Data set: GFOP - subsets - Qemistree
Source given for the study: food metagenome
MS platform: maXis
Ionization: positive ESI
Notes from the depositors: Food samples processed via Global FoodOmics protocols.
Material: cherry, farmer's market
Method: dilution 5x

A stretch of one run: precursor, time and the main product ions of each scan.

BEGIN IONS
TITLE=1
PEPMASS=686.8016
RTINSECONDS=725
686.801 100
438.287 2
380.247 2
467.307 2
505.334 1
END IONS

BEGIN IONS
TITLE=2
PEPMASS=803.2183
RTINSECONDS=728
803.222 100
745.476 17
799.481 12
800.487 12
746.481 9
801.500 6
496.335 4
409.265 4
467.312 3
END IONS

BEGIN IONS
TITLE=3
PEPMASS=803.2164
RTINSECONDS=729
803.222 100
745.479 20
799.484 16
800.485 11
746.482 6
101.073 4
467.808 4
409.272 3
583.894 3
801.479 3
END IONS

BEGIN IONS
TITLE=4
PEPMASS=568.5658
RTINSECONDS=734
300.291 100
282.280 89
568.565 40
283.281 31
301.287 25
312.327 24
310.314 18
264.266 14
313.333 7
302.292 7
END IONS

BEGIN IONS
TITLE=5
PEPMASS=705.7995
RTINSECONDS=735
705.801 100
690.466 10
576.510 9
577.507 7
475.288 5
575.502 5
690.142 4
690.804 4
481.310 4
81.072 4
END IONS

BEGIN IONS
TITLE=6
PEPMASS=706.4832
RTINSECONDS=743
706.484 100
577.503 3
380.754 2
525.856 2
END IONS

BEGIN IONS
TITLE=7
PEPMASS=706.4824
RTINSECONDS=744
706.483 100
496.330 4
621.432 2
680.465 2
END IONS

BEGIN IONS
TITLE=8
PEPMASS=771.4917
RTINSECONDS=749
771.492 100
769.475 20
467.252 8
489.237 8
325.213 8
170.979 7
490.238 6
491.257 5
327.225 5
184.079 3
END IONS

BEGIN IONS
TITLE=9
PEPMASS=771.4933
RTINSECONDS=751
771.491 100
769.469 13
491.248 9
489.238 9
467.251 9
325.212 8
327.227 5
170.980 5
469.269 5
490.238 4
END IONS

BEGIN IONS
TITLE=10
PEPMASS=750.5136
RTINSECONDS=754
148.997 100
623.500 61
750.515 35
747.487 33
601.521 30
624.505 24
748.488 11
625.514 9
621.485 9
467.255 9
END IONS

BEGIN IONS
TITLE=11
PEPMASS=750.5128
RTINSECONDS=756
148.997 100
623.502 58
750.515 33
747.486 28
601.519 27
624.508 22
625.508 14
467.253 10
748.501 10
469.272 8
END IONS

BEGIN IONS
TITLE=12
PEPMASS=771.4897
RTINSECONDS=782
771.491 100
769.479 20
489.237 10
325.212 9
491.249 7
327.226 5
467.252 5
184.074 4
469.277 4
195.002 3
END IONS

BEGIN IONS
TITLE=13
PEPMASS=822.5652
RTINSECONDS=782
822.571 100
467.256 11
673.609 5
END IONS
